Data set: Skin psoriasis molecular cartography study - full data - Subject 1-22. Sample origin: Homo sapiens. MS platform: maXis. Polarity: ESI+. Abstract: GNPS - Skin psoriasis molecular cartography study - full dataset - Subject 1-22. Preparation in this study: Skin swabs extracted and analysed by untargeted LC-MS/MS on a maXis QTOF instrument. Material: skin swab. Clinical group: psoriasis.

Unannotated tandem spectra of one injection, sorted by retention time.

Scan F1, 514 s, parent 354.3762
mass <- c(354.373, 331.917, 327.162, 326.295, 284.298, 270.992, 230.142, 137.057, 124.087, 83.086)
ab <- c(100, 7, 12, 4, 6, 7, 8, 8, 11, 12)

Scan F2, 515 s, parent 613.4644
mass <- c(613.462, 611.303, 581.445, 579.441, 512.300, 499.272, 447.340, 446.235, 427.378, 425.346, 411.372, 401.727, 371.155, 313.271, 293.171, 286.288, 284.808, 251.134, 250.965, 229.206, 228.202, 206.192, 175.141, 159.138, 126.096, 115.075, 97.101, 83.086)
ab <- c(100, 3, 3, 4, 3, 3, 3, 4, 3, 4, 3, 3, 4, 4, 3, 4, 3, 3, 3, 3, 3, 3, 4, 4, 3, 3, 4, 5)

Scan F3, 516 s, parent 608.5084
mass <- c(608.503, 605.421, 577.451, 563.043, 531.429, 471.151, 443.291, 441.306, 429.933, 417.328, 411.357, 409.316, 383.377, 359.267, 341.197, 327.306, 324.985, 294.143, 280.210, 269.144, 257.152, 256.123, 247.092, 229.213, 228.202, 227.200, 165.092, 125.097)
ab <- c(51, 7, 5, 6, 6, 5, 7, 7, 5, 7, 7, 5, 9, 5, 11, 8, 6, 10, 11, 6, 7, 8, 7, 10, 12, 100, 11, 8)

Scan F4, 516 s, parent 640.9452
mass <- c(640.950, 639.400, 601.455, 593.396, 539.438, 487.315, 485.292, 413.374, 412.360, 411.360, 409.346, 370.165, 369.215, 349.260, 317.176, 312.241, 279.156, 271.154, 249.211, 241.189, 240.195, 231.194, 183.108, 173.156, 125.101, 123.081, 115.110, 83.087)
ab <- c(100, 24, 22, 40, 26, 22, 26, 23, 25, 82, 27, 25, 26, 34, 40, 21, 21, 40, 36, 22, 32, 26, 28, 22, 44, 35, 52, 41)

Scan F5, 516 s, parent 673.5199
mass <- c(673.511, 671.496, 671.460, 657.472, 549.363, 526.310, 509.351, 507.366, 503.305, 421.251, 418.225, 417.238, 413.246, 412.391, 409.312, 393.349, 391.301, 370.242, 346.243, 320.235, 293.174, 291.215, 273.832, 265.106, 233.174, 197.091, 179.101, 118.093)
ab <- c(100, 17, 12, 11, 10, 10, 13, 11, 11, 11, 9, 14, 12, 12, 9, 15, 10, 9, 9, 14, 15, 13, 10, 9, 10, 12, 11, 14)

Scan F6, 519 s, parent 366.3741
mass <- c(348.108, 307.099, 285.293, 284.295, 279.064, 271.188, 270.103, 242.283, 237.107, 198.859, 168.031, 167.108, 165.991)
ab <- c(8, 13, 32, 100, 4, 9, 15, 10, 11, 5, 7, 9, 13)

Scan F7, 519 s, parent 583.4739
mass <- c(583.476, 580.504, 566.522, 551.276, 531.501, 441.286, 431.253, 414.385, 411.367, 396.378, 395.368, 370.251, 305.179, 250.157, 235.237, 229.112, 214.163, 189.162, 189.105, 177.084, 173.142, 169.030, 161.069, 159.113, 131.070, 109.065, 97.095, 97.068)
ab <- c(59, 13, 17, 22, 19, 16, 14, 13, 20, 34, 100, 15, 18, 13, 14, 23, 16, 13, 34, 17, 24, 15, 33, 19, 17, 23, 16, 21)

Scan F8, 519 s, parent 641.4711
mass <- c(641.474, 639.426, 622.440, 563.368, 539.427, 539.297, 495.389, 462.673, 413.384, 396.173, 391.272, 349.158, 313.281, 292.148, 291.226, 247.162, 243.121, 229.199, 227.236, 211.094, 209.081, 175.135, 173.156, 169.087, 117.089, 107.086, 101.061, 99.046)
ab <- c(100, 37, 8, 8, 15, 8, 9, 9, 8, 8, 8, 9, 14, 9, 15, 12, 15, 13, 9, 49, 11, 13, 10, 7, 14, 10, 10, 12)

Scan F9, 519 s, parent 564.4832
mass <- c(562.445, 562.396, 561.414, 547.484, 507.315, 373.917, 363.821, 361.212, 328.286, 327.336, 313.309, 310.317, 291.221, 286.131, 282.276, 279.169, 260.137, 240.152, 236.128, 228.199, 227.203, 215.204, 184.893, 123.077)
ab <- c(10, 7, 9, 7, 8, 13, 16, 12, 22, 8, 6, 4, 9, 12, 46, 10, 9, 12, 10, 29, 100, 9, 7, 15)

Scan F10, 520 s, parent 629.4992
mass <- c(629.498, 627.452, 612.531, 521.379, 506.381, 465.241, 427.317, 421.377, 415.223, 413.381, 411.362, 395.378, 371.254, 331.218, 323.133, 312.185, 297.131, 281.170, 255.130, 247.135, 245.168, 217.200, 175.132, 163.145, 117.088, 99.083, 95.052, 85.102)
ab <- c(100, 14, 9, 10, 9, 8, 8, 9, 9, 9, 21, 8, 9, 8, 10, 10, 10, 10, 11, 8, 10, 11, 12, 10, 23, 9, 10, 9)

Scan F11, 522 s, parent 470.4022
mass <- c(468.829, 468.279, 433.227, 433.131, 430.401, 430.367, 429.369, 428.280, 422.065, 411.957, 411.341, 410.161, 402.876, 327.272, 299.227, 264.022, 257.191, 247.207, 225.158, 217.164, 204.138, 190.017, 163.146, 145.081, 144.074, 143.076, 125.058, 95.083)
ab <- c(14, 13, 6, 7, 9, 67, 100, 13, 8, 9, 6, 15, 9, 11, 19, 15, 18, 19, 16, 16, 13, 11, 17, 21, 18, 37, 15, 21)

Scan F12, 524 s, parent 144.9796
mass <- c(144.981, 126.987, 122.968, 121.965, 104.041, 103.954, 103.049, 85.040)
ab <- c(100, 5, 5, 48, 7, 3, 4, 18)

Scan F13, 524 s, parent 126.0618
mass <- c(124.091)
ab <- c(100)

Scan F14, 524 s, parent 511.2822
mass <- c(509.297, 508.765, 481.816, 465.411, 431.309, 420.325, 406.008, 346.197, 345.157, 339.326, 253.259, 245.098, 237.106, 230.158, 211.128, 175.132, 160.949, 142.937, 127.075, 99.044)
ab <- c(7, 9, 8, 6, 7, 8, 5, 8, 9, 9, 6, 9, 10, 8, 6, 10, 9, 100, 14, 16)

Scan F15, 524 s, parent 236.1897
mass <- c(190.953, 165.091, 86.098)
ab <- c(35, 37, 100)

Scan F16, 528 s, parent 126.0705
mass <- c(126.065, 125.438, 125.088)
ab <- c(71, 3, 100)

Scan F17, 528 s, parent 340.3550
mass <- c(296.111, 286.112, 177.162, 170.092, 169.988, 116.104, 111.114)
ab <- c(48, 65, 17, 27, 79, 100, 25)

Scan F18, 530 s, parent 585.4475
mass <- c(585.444, 582.510, 558.010, 550.510, 531.244, 524.394, 475.183, 466.391, 451.381, 427.356, 413.362, 412.365, 411.359, 397.139, 359.085, 358.810, 333.180, 302.137, 299.171, 258.202, 227.229, 214.845, 209.114, 189.117, 173.134, 123.120, 116.079, 115.068)
ab <- c(4, 8, 4, 5, 11, 4, 6, 5, 5, 6, 10, 25, 100, 4, 5, 5, 8, 5, 4, 7, 4, 8, 5, 8, 5, 6, 10, 8)

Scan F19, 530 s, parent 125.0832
mass <- c(125.084, 116.969, 105.951, 85.039)
ab <- c(100, 5, 4, 5)

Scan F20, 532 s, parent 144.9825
mass <- c(144.984, 123.963, 121.966, 104.046, 103.956, 85.038)
ab <- c(65, 4, 100, 30, 5, 6)

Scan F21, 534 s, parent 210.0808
mass <- c(208.129, 195.015, 194.019, 173.129, 169.098, 168.074, 167.077, 152.007, 150.061, 127.074)
ab <- c(12, 14, 12, 17, 15, 100, 13, 30, 12, 13)

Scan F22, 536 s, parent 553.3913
mass <- c(553.394, 551.630, 551.530, 551.273, 550.632, 550.438, 534.493, 401.828, 379.335, 366.169, 316.783, 314.182, 313.182, 312.673, 280.070, 263.266, 262.264, 209.111, 209.081, 208.209, 169.033, 168.032, 167.106)
ab <- c(100, 24, 13, 10, 25, 10, 18, 11, 7, 11, 3, 19, 75, 12, 12, 8, 11, 15, 25, 19, 16, 15, 21)

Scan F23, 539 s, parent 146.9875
mass <- c(133.964, 130.023, 123.965, 121.962, 105.957, 104.047)
ab <- c(20, 43, 100, 6, 15, 97)

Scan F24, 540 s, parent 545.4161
mass <- c(545.419, 543.481, 402.972, 400.730, 387.236, 378.097, 355.198, 328.927, 264.109, 263.158, 235.129, 234.118, 233.113, 211.055, 152.008)
ab <- c(100, 5, 16, 8, 10, 11, 18, 14, 9, 20, 15, 14, 58, 19, 7)

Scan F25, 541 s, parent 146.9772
mass <- c(130.023, 123.965, 105.952, 104.045)
ab <- c(39, 95, 14, 100)

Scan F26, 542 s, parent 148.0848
mass <- c(148.086, 130.026, 124.968, 123.963, 106.113, 105.952)
ab <- c(100, 10, 27, 16, 5, 14)

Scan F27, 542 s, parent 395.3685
mass <- c(393.354, 393.216, 391.069, 355.154, 354.380, 325.280, 283.134, 275.272, 253.138, 251.921, 199.146, 196.093, 187.151, 185.130, 179.060, 173.015, 169.040, 163.144, 145.103, 81.070, 80.945)
ab <- c(14, 26, 19, 27, 29, 22, 19, 36, 36, 10, 23, 30, 19, 26, 30, 17, 35, 19, 100, 26, 19)

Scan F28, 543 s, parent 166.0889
mass <- c(124.088, 80.947)
ab <- c(100, 13)

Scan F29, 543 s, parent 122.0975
mass <- c(122.097, 122.075, 121.967)
ab <- c(100, 51, 79)

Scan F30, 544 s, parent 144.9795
mass <- c(144.983, 131.961, 123.964, 122.970, 121.966, 104.966, 104.046, 103.956, 103.051)
ab <- c(70, 4, 6, 6, 100, 9, 35, 18, 12)

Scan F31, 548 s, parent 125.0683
mass <- c(83.064)
ab <- c(100)

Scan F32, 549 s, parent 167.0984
mass <- c(137.095, 126.062, 125.080, 124.087)
ab <- c(35, 23, 100, 81)

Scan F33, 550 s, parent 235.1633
mass <- c(219.091, 179.045, 176.149, 168.031, 105.003, 86.096)
ab <- c(37, 28, 52, 18, 100, 88)

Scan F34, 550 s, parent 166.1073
mass <- c(148.085, 125.089, 124.084)
ab <- c(23, 100, 83)

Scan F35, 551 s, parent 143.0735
mass <- c(121.968, 101.071)
ab <- c(98, 100)

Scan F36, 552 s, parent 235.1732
mass <- c(176.049, 169.035, 148.007, 133.092, 105.002, 87.976, 86.096)
ab <- c(32, 31, 33, 31, 23, 24, 100)

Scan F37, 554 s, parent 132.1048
mass <- c(132.103, 121.966, 86.098)
ab <- c(100, 21, 32)

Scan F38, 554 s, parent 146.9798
mass <- c(146.980, 133.959, 132.967, 130.022, 123.968, 122.970, 105.953, 104.046, 103.997)
ab <- c(100, 12, 7, 25, 70, 14, 34, 51, 3)

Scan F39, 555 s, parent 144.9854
mass <- c(144.983, 131.965, 123.960, 122.960, 121.965, 104.044, 103.957, 103.047, 102.073, 101.067, 85.041)
ab <- c(96, 9, 6, 6, 100, 13, 5, 7, 5, 7, 10)

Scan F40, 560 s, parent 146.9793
mass <- c(146.977, 130.022, 123.963, 122.970, 121.965, 105.955, 104.043, 103.951, 103.047)
ab <- c(100, 20, 80, 9, 24, 11, 40, 13, 22)

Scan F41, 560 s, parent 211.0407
mass <- c(195.018, 169.083, 168.076, 152.008, 125.034)
ab <- c(13, 29, 100, 60, 11)

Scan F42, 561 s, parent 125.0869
mass <- c(125.085, 99.067)
ab <- c(100, 6)

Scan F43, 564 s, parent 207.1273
mass <- c(207.126, 166.096, 165.112, 148.078, 147.050, 103.943)
ab <- c(100, 40, 70, 13, 38, 19)

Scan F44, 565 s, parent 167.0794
mass <- c(151.010, 150.059, 126.086, 125.069, 124.085, 85.038, 85.011)
ab <- c(30, 27, 33, 49, 100, 30, 29)

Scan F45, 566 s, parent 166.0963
mass <- c(166.097, 148.082, 125.087, 124.088, 107.063)
ab <- c(100, 3, 5, 16, 3)

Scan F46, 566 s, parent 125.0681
mass <- c(84.046)
ab <- c(100)

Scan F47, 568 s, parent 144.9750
mass <- c(121.967, 104.042, 103.953, 87.019)
ab <- c(100, 9, 15, 10)

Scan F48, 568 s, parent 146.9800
mass <- c(146.980, 123.966, 121.967, 105.957, 104.045)
ab <- c(100, 89, 15, 21, 50)

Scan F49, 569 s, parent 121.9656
mass <- c(122.097, 122.070, 121.962)
ab <- c(84, 55, 100)

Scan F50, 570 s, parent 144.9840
mass <- c(144.982, 131.958, 121.966)
ab <- c(91, 12, 100)

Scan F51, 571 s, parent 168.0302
mass <- c(151.010, 125.082, 121.082, 83.022)
ab <- c(100, 48, 24, 36)
